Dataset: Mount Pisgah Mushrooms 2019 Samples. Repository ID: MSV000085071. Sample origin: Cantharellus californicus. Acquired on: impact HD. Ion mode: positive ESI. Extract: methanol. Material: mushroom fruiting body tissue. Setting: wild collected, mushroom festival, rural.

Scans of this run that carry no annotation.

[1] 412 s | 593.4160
mzs <- c(95.0583, 123.0567, 145.0777, 155.0854, 279.2201, 293.2000, 299.1885, 301.2031, 310.3033, 313.1674, 315.1823, 316.1835, 317.1997, 318.2018, 319.2123, 320.2194, 335.2081, 493.3292, 591.4559, 593.4156)
intensities <- c(2, 2, 2, 2, 3, 3, 13, 4, 3, 3, 11, 3, 42, 8, 23, 4, 2, 2, 6, 100)

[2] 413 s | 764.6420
mzs <- c(184.0553, 185.0578, 186.0607, 236.1346, 480.3641, 484.3981, 485.4012, 498.3746, 499.3774, 500.3889, 502.4071, 503.4113, 504.4107, 576.5079, 577.5132, 578.5251, 761.5050, 761.5861, 762.5415, 762.6274, 764.6424)
intensities <- c(14, 4, 3, 9, 3, 4, 1, 13, 4, 5, 27, 7, 2, 3, 2, 1, 1, 2, 1, 14, 100)

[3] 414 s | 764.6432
mzs <- c(144.0792, 163.9884, 184.0553, 185.0595, 186.0597, 236.1343, 237.1392, 480.3650, 484.3956, 485.4024, 498.3762, 499.3777, 500.3890, 501.3964, 502.4073, 503.4102, 504.4135, 575.5087, 576.5032, 577.5189, 761.5745, 762.5281, 762.6271, 764.6425)
intensities <- c(3, 1, 12, 5, 3, 9, 1, 4, 4, 2, 14, 5, 5, 2, 26, 8, 2, 1, 2, 3, 2, 1, 13, 100)

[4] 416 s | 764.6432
mzs <- c(144.0840, 162.0923, 184.0561, 185.0582, 186.0614, 236.1346, 237.1396, 480.3665, 484.3956, 485.3948, 498.3767, 499.3822, 500.3887, 502.4085, 503.4100, 575.4991, 576.5052, 577.5153, 761.5250, 761.5952, 762.5411, 762.6274, 764.6434)
intensities <- c(1, 1, 13, 3, 3, 11, 2, 4, 3, 1, 14, 5, 4, 26, 7, 1, 5, 2, 1, 3, 1, 11, 100)

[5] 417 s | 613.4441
mzs <- c(147.0579, 207.0823, 208.0863, 313.1680, 331.1784, 332.1814, 429.3287, 430.3315, 595.4308, 613.4433)
intensities <- c(2, 41, 4, 3, 47, 11, 11, 4, 3, 100)

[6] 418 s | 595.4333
mzs <- c(81.0423, 95.0250, 95.0622, 107.0598, 109.0738, 121.0781, 133.0774, 145.0769, 147.0950, 161.1128, 165.1068, 173.1127, 175.0760, 277.1985, 293.1970, 310.3000, 313.1654, 314.1772, 315.1820, 317.1984, 318.2038, 319.2124, 321.1737, 327.3306, 592.4006, 592.4483, 593.4166, 595.4332)
intensities <- c(5, 4, 4, 3, 3, 3, 7, 4, 8, 5, 4, 3, 4, 3, 11, 13, 25, 6, 4, 69, 19, 23, 8, 4, 4, 4, 27, 100)

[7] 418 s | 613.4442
mzs <- c(133.0784, 179.1270, 207.0821, 208.0858, 277.2090, 291.1811, 293.1961, 313.1678, 315.1799, 317.1971, 319.2116, 321.2323, 331.1789, 332.1798, 333.1876, 335.2160, 429.3280, 430.3350, 595.4282, 610.4191, 611.4364, 611.4602, 613.4442)
intensities <- c(2, 2, 39, 2, 2, 3, 2, 5, 2, 3, 4, 6, 42, 6, 4, 2, 14, 5, 3, 3, 6, 6, 100)

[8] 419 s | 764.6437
mzs <- c(162.0912, 184.0553, 185.0560, 186.0607, 236.1338, 237.1377, 480.3707, 481.3665, 482.3772, 484.3922, 485.3998, 498.3765, 499.3828, 500.3928, 501.3960, 502.4068, 503.4135, 504.4119, 575.5002, 576.5048, 577.5196, 603.5397, 623.4996, 761.5804, 762.5525, 762.6251, 764.6428)
intensities <- c(2, 14, 3, 3, 10, 1, 3, 2, 1, 3, 2, 11, 4, 3, 1, 28, 9, 1, 3, 4, 1, 1, 1, 2, 1, 9, 100)

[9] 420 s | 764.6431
mzs <- c(81.0420, 120.9431, 162.0939, 163.9876, 184.0564, 185.0581, 186.0596, 236.1347, 237.1374, 335.2086, 480.3605, 484.4012, 485.3974, 498.3778, 499.3841, 500.3897, 501.3895, 502.4069, 503.4106, 575.5003, 576.5036, 577.5090, 578.5224, 761.5527, 762.6213, 764.6436)
intensities <- c(2, 1, 2, 2, 10, 4, 2, 9, 2, 2, 4, 3, 2, 12, 4, 4, 1, 28, 9, 2, 3, 3, 1, 3, 9, 100)

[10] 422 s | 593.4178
mzs <- c(95.0593, 109.0756, 137.0346, 137.0732, 179.1214, 193.1058, 195.0822, 291.1913, 293.2019, 295.1433, 310.3023, 313.1658, 314.1740, 315.1824, 316.1923, 317.1991, 319.2107, 335.2068, 590.4320, 591.3735, 591.4617, 593.4155)
intensities <- c(4, 3, 2, 3, 3, 3, 4, 3, 7, 2, 7, 49, 6, 15, 2, 8, 3, 3, 3, 4, 9, 100)

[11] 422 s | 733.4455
mzs <- c(120.9426, 236.1353, 439.2183, 474.3748, 597.4865, 598.4879, 619.4694, 620.4736, 635.4661, 636.4684, 637.4742, 717.4503, 718.4563, 733.4448)
intensities <- c(5, 5, 5, 12, 15, 5, 31, 10, 100, 45, 10, 15, 5, 33)

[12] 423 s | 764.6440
mzs <- c(144.0810, 163.9901, 184.0554, 185.0596, 186.0600, 236.1345, 474.3737, 480.3644, 481.3754, 484.3954, 498.3769, 499.3819, 500.3902, 501.3944, 502.4088, 503.4104, 504.4199, 575.5013, 576.5031, 577.5127, 624.5089, 667.4928, 761.5372, 761.5699, 762.5553, 762.6297, 764.6451)
intensities <- c(3, 1, 8, 4, 2, 9, 1, 4, 1, 2, 14, 5, 3, 1, 26, 8, 1, 2, 7, 3, 1, 1, 3, 3, 2, 8, 100)

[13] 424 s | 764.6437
mzs <- c(163.9873, 184.0553, 185.0556, 186.0603, 236.1352, 480.3608, 484.3961, 498.3766, 499.3779, 500.3853, 502.4076, 503.4103, 575.4988, 576.5030, 577.5153, 761.5323, 761.6005, 762.5674, 762.6251, 764.6416)
intensities <- c(2, 9, 2, 2, 10, 3, 3, 13, 4, 3, 33, 8, 2, 6, 3, 2, 1, 2, 7, 100)

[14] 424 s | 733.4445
mzs <- c(120.9431, 259.2287, 272.2448, 273.2489, 276.2562, 277.2027, 277.2604, 278.2631, 369.3107, 459.3031, 474.3741, 498.3778, 531.4954, 532.4960, 550.5082, 575.5079, 597.4886, 598.4880, 613.4802, 619.4677, 620.4738, 635.4654, 636.4698, 637.4760, 712.5656, 717.4450, 718.4490, 733.4442)
intensities <- c(6, 6, 6, 6, 37, 5, 37, 14, 7, 8, 16, 6, 12, 12, 8, 6, 17, 8, 5, 23, 10, 100, 52, 12, 7, 14, 5, 29)

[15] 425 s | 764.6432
mzs <- c(144.0793, 184.0554, 185.0575, 236.1354, 480.3651, 484.3954, 485.3987, 498.3767, 499.3806, 500.3859, 502.4073, 503.4099, 504.4099, 576.5067, 761.6111, 762.6285, 764.6436)
intensities <- c(1, 4, 2, 9, 4, 4, 1, 15, 4, 3, 28, 8, 2, 3, 2, 8, 100)

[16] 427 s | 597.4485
mzs <- c(163.0937, 295.2155, 296.2158, 313.1648, 317.1984, 318.2039, 319.2121, 320.2156, 595.4336, 597.4482)
intensities <- c(1, 1, 1, 1, 11, 2, 4, 1, 10, 100)

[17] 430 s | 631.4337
mzs <- c(81.0428, 97.0748, 109.0791, 145.0835, 161.1140, 219.1245, 237.1397, 267.1069, 273.1707, 274.1781, 275.1853, 319.1815, 327.1427, 333.2375, 339.2771, 345.1567, 348.2307, 349.2225, 355.2149, 365.2578, 531.3665, 627.4476, 628.4594, 629.4727, 631.4319)
intensities <- c(5, 6, 6, 5, 5, 5, 5, 13, 9, 12, 6, 7, 5, 6, 7, 8, 5, 6, 6, 5, 5, 5, 32, 88, 100)

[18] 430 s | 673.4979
mzs <- c(81.0420, 95.0594, 97.0395, 109.0761, 123.0929, 135.0955, 137.1110, 154.9902, 177.1447, 239.2206, 245.2118, 261.2094, 263.2225, 313.2637, 335.2081, 337.2658, 389.1843, 391.2388, 392.2444, 543.3648, 573.4831, 575.5024, 576.5057, 577.5124, 670.4772, 671.4863, 673.5048)
intensities <- c(3, 4, 3, 4, 4, 3, 2, 5, 4, 6, 3, 3, 6, 8, 9, 3, 4, 11, 4, 3, 4, 61, 29, 4, 11, 29, 100)

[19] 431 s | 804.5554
mzs <- c(86.0689, 146.9606, 164.9736, 184.0552, 185.0589, 599.5042, 600.5076, 601.5198, 621.4850, 622.4869, 623.5007, 624.5030, 625.5150, 745.4811, 746.4852, 747.4956, 748.4992, 749.5073, 765.4353, 783.5762, 804.5588)
intensities <- c(8, 100, 7, 79, 9, 28, 8, 6, 62, 39, 20, 9, 7, 56, 26, 16, 9, 8, 4, 8, 80)

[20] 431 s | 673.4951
mzs <- c(81.0420, 95.0587, 109.0757, 119.0611, 121.0772, 135.0951, 151.1268, 154.9905, 239.2257, 263.2249, 313.2636, 314.2630, 335.2130, 337.2666, 339.2771, 340.2824, 389.1823, 391.2417, 573.4819, 575.5014, 576.5039, 577.5098, 670.4744, 671.4897, 673.5013)
intensities <- c(4, 3, 3, 2, 3, 2, 2, 8, 6, 7, 5, 2, 5, 2, 2, 2, 5, 5, 3, 52, 26, 6, 2, 12, 100)

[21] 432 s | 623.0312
mzs <- c(125.9690, 247.9180, 289.9321, 331.9435, 351.9517, 353.9467, 373.9557, 393.9629, 413.9669, 415.9648, 455.9813, 475.9874, 477.9863, 540.0049, 541.0062, 558.0170, 621.3935, 623.0309)
intensities <- c(4, 4, 5, 8, 7, 6, 4, 16, 9, 7, 13, 11, 33, 79, 8, 22, 5, 100)

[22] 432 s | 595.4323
mzs <- c(95.0589, 123.0927, 135.0949, 147.0941, 149.1138, 159.0928, 173.1146, 277.2020, 279.2169, 310.3033, 313.1655, 314.1705, 315.1949, 317.1981, 318.2001, 319.1805, 319.2119, 320.2152, 321.1702, 321.2316, 555.4485, 556.4543, 595.4301)
intensities <- c(5, 6, 6, 5, 4, 6, 5, 7, 5, 12, 33, 5, 4, 100, 16, 5, 29, 5, 13, 4, 14, 5, 67)

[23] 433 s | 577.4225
mzs <- c(81.0433, 95.0586, 147.0957, 181.1050, 249.2121, 293.1986, 299.1867, 300.1911, 301.2019, 575.4033, 575.4929)
intensities <- c(5, 8, 4, 4, 7, 11, 100, 25, 36, 5, 6)

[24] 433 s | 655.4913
mzs <- c(119.0618, 319.2164, 373.1537, 374.1613, 375.2471, 653.4747, 655.4908)
intensities <- c(2, 5, 3, 1, 2, 30, 100)

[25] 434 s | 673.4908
mzs <- c(95.0590, 109.0776, 123.0956, 175.1301, 239.2209, 263.2270, 313.2635, 335.2063, 337.2638, 391.2353, 573.4847, 575.5017, 576.5062, 577.5165, 671.4856, 673.5005)
intensities <- c(6, 7, 4, 5, 7, 7, 11, 4, 8, 5, 11, 100, 39, 9, 30, 77)

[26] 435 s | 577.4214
mzs <- c(95.0586, 107.0586, 109.0758, 121.0775, 135.0954, 145.0798, 149.1117, 151.0925, 161.1110, 163.0964, 163.1288, 179.1244, 277.2045, 293.1996, 294.2012, 297.1707, 298.1763, 299.1866, 300.1922, 301.2040, 302.2071, 307.0977, 363.1632, 419.2307, 420.2355, 475.3093, 575.4161, 575.5016)
intensities <- c(6, 4, 9, 7, 9, 7, 5, 7, 7, 4, 6, 6, 8, 84, 15, 27, 9, 100, 19, 38, 9, 9, 19, 12, 5, 5, 6, 13)

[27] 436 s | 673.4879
mzs <- c(83.0587, 95.0594, 109.0759, 121.0764, 123.0938, 147.0962, 154.9909, 239.2237, 261.2100, 263.2253, 313.2614, 317.2363, 319.2649, 393.2314, 573.4905, 574.4933, 575.5040, 576.5060, 577.5103, 671.4893)
intensities <- c(6, 6, 6, 5, 8, 5, 7, 10, 8, 10, 7, 5, 4, 5, 21, 7, 100, 45, 9, 18)

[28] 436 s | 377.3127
mzs <- c(69.0413, 81.0426, 83.0589, 95.0589, 109.0773, 143.0644, 145.0817, 155.0645, 157.0808, 159.0972, 169.0827, 171.0968, 183.0982, 184.1043, 185.1140, 195.1002, 197.1151, 199.1332, 211.1320, 213.1474, 223.1310, 225.1486, 237.1492, 251.1659, 252.1733, 253.1783, 293.2136, 377.3134)
intensities <- c(39, 26, 17, 17, 19, 28, 16, 20, 36, 13, 20, 20, 52, 18, 23, 15, 37, 18, 46, 17, 15, 17, 58, 59, 100, 48, 19, 40)

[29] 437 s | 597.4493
mzs <- c(313.1674, 314.1715, 317.1981, 318.2027, 497.2733, 595.4315, 597.4478)
intensities <- c(31, 6, 31, 5, 9, 100, 65)

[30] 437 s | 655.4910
mzs <- c(124.0631, 282.2674, 317.1980, 319.2148, 375.2464, 638.6089, 639.6150, 653.4763, 655.4909)
intensities <- c(6, 5, 4, 14, 6, 5, 4, 87, 100)

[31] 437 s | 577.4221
mzs <- c(81.0428, 95.0587, 107.0591, 109.0782, 121.0775, 133.0786, 135.0979, 145.0801, 149.1123, 151.0896, 163.0933, 251.0370, 263.2227, 277.2022, 291.1840, 292.1918, 293.2008, 294.2016, 297.1726, 307.1026, 363.1640, 364.1664, 419.2327, 420.2312, 475.2911, 575.4189, 575.5029, 577.4290)
intensities <- c(25, 8, 10, 12, 18, 12, 13, 14, 9, 14, 18, 13, 13, 10, 29, 17, 22, 8, 29, 24, 100, 26, 53, 12, 15, 23, 22, 14)

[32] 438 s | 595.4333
mzs <- c(107.0608, 291.1815, 310.3021, 313.1667, 314.1702, 315.1799, 317.1989, 318.2032, 595.4327)
intensities <- c(1, 1, 2, 27, 5, 1, 8, 1, 100)

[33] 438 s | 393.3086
mzs <- c(69.0412, 171.0969, 183.0984, 211.1324, 214.1215, 223.1331, 224.1395, 227.1279, 241.1416, 253.1441, 254.1485, 267.1615, 268.1691, 269.1744, 393.3088)
intensities <- c(4, 4, 4, 5, 4, 5, 4, 4, 4, 19, 6, 9, 100, 23, 56)

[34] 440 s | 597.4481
mzs <- c(195.0818, 317.1981, 318.2015, 319.2149, 595.4351, 597.4489)
intensities <- c(3, 58, 11, 9, 8, 100)

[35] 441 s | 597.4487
mzs <- c(317.1980, 318.1996, 319.2134, 321.2282, 497.3571, 595.4392, 597.4492)
intensities <- c(75, 14, 10, 4, 7, 4, 100)

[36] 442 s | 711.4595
mzs <- c(81.0427, 120.9416, 239.2218, 261.2078, 277.2029, 279.2176, 317.2405, 337.2645, 353.2584, 433.2287, 495.2610, 551.3244, 573.4877, 574.4916, 575.4987, 595.4684, 596.4713, 597.4839, 598.4901, 599.4980, 607.3913, 613.4756, 615.4959, 616.4981, 663.4561, 693.4479, 694.4517, 695.4554)
intensities <- c(5, 11, 6, 10, 5, 8, 7, 10, 5, 6, 5, 5, 49, 19, 5, 100, 45, 24, 6, 9, 6, 6, 40, 16, 5, 53, 22, 6)

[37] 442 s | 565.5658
mzs <- c(281.2830, 282.2669, 283.2720, 299.2927, 309.3155, 310.3007, 311.3059, 327.3277, 328.3281, 565.5673)
intensities <- c(21, 92, 18, 27, 15, 100, 17, 27, 9, 11)

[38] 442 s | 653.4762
mzs <- c(93.0437, 121.0752, 149.1109, 163.0516, 207.0823, 208.0885, 209.0979, 263.1157, 265.2475, 268.2550, 280.2491, 282.2661, 291.1435, 308.2499, 309.2505, 317.2002, 318.2025, 319.2154, 337.2651, 373.2267, 650.4855, 651.3404, 651.4589, 653.4780)
intensities <- c(3, 3, 2, 3, 2, 3, 2, 2, 2, 2, 3, 4, 2, 6, 3, 18, 5, 3, 3, 5, 2, 3, 16, 100)

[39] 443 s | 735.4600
mzs <- c(120.9427, 135.0928, 261.2125, 347.1775, 437.2001, 457.2328, 474.3771, 475.3768, 477.1927, 575.5027, 576.5040, 599.5018, 600.5101, 619.4675, 620.4743, 621.4862, 622.4880, 637.4809, 638.4837, 639.4882, 719.4615, 720.4650, 733.4431, 735.4596)
intensities <- c(14, 4, 5, 5, 8, 4, 18, 4, 7, 18, 7, 20, 6, 6, 4, 44, 26, 100, 54, 11, 34, 11, 23, 37)

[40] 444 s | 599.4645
mzs <- c(81.0411, 133.0797, 209.1010, 221.0972, 295.2133, 315.1883, 317.1981, 318.2001, 319.2111, 321.2330, 345.1962, 399.2479, 597.4470, 599.4647)
intensities <- c(1, 1, 1, 1, 1, 1, 11, 3, 4, 2, 1, 1, 9, 100)

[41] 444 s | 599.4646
mzs <- c(95.0598, 109.0780, 149.1108, 221.0968, 317.1995, 318.2020, 319.2134, 320.2160, 321.2308, 345.1958, 597.4470, 599.4639)
intensities <- c(1, 1, 1, 1, 10, 2, 3, 1, 1, 1, 4, 100)

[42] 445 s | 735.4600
mzs <- c(95.0593, 120.9420, 135.0947, 236.1359, 437.1924, 474.3778, 475.3799, 498.3787, 500.3876, 575.4999, 576.5043, 597.4851, 599.5060, 600.5048, 619.4729, 621.4854, 622.4883, 637.4811, 638.4845, 639.4889, 717.4576, 719.4605, 720.4697, 733.4409, 735.4595)
intensities <- c(5, 12, 4, 7, 6, 21, 4, 7, 4, 23, 7, 6, 22, 11, 9, 57, 20, 100, 54, 15, 4, 40, 13, 17, 41)

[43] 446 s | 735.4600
mzs <- c(120.9424, 149.1123, 236.1354, 437.2001, 474.3742, 475.3829, 498.3723, 500.3925, 575.4996, 576.5065, 599.4982, 600.5035, 615.4916, 619.4700, 621.4855, 622.4928, 623.4891, 635.4645, 637.4794, 638.4820, 639.4899, 717.4448, 719.4623, 720.4655, 733.4436, 735.4576)
intensities <- c(14, 6, 7, 5, 23, 4, 5, 5, 18, 12, 24, 9, 5, 9, 43, 16, 4, 6, 100, 43, 14, 5, 25, 13, 14, 36)

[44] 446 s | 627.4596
mzs <- c(107.0221, 121.0780, 123.0557, 147.0570, 151.0377, 221.0997, 222.1015, 273.1722, 275.1843, 281.2842, 335.2506, 339.2805, 345.1963, 346.1952, 347.1711, 347.2083, 369.1989, 429.3257, 624.0274, 625.3372, 625.4044, 625.4628, 627.4579)
intensities <- c(3, 4, 4, 4, 3, 69, 7, 20, 3, 5, 4, 8, 43, 12, 4, 4, 4, 17, 19, 4, 5, 7, 100)

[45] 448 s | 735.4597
mzs <- c(120.9415, 236.1348, 437.2029, 439.2158, 474.3756, 475.3734, 498.3704, 500.3894, 575.5017, 576.5051, 597.4910, 599.5005, 600.5104, 619.4641, 621.4850, 622.4893, 637.4805, 638.4866, 639.4862, 719.4648, 720.4661, 732.5646, 733.4401, 735.4585)
intensities <- c(10, 6, 5, 4, 24, 4, 5, 5, 17, 8, 7, 14, 5, 7, 34, 10, 100, 39, 11, 21, 9, 4, 13, 37)

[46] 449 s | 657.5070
mzs <- c(319.2073, 337.2686, 375.2452, 654.4722, 655.4911, 657.5065)
intensities <- c(2, 1, 2, 2, 25, 100)

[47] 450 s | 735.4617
mzs <- c(120.9434, 236.1350, 317.2343, 437.1982, 456.3652, 474.3734, 475.3752, 498.3793, 500.4001, 575.5004, 576.5021, 597.4898, 599.5058, 600.4999, 619.4603, 620.4717, 621.4872, 622.4895, 635.4680, 637.4797, 638.4854, 639.4903, 717.4539, 719.4624, 720.4703, 733.4381, 733.5536, 735.4596)
intensities <- c(10, 8, 4, 5, 7, 26, 6, 6, 6, 17, 10, 5, 20, 7, 8, 6, 37, 21, 5, 100, 42, 12, 6, 19, 7, 15, 4, 37)

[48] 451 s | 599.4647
mzs <- c(317.1976, 318.2021, 597.4437, 599.4646)
intensities <- c(52, 14, 5, 100)

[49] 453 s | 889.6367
mzs <- c(107.0626, 121.0790, 184.0558, 209.1393, 259.1913, 299.1866, 591.4389, 592.4486, 599.5103, 613.4205, 614.4290, 623.4995, 625.5142, 717.4497, 718.4531, 886.5822, 886.6685, 886.7934, 887.6520, 887.7054, 889.6382)
intensities <- c(2, 2, 2, 2, 3, 5, 9, 5, 2, 24, 12, 3, 2, 3, 3, 2, 2, 2, 2, 2, 100)

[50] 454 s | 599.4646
mzs <- c(95.0594, 145.0817, 317.1988, 318.2041, 597.4691, 599.4628)
intensities <- c(3, 3, 69, 10, 7, 100)

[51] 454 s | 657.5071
mzs <- c(319.2153, 375.2399, 655.4919, 657.5067)
intensities <- c(8, 8, 68, 100)
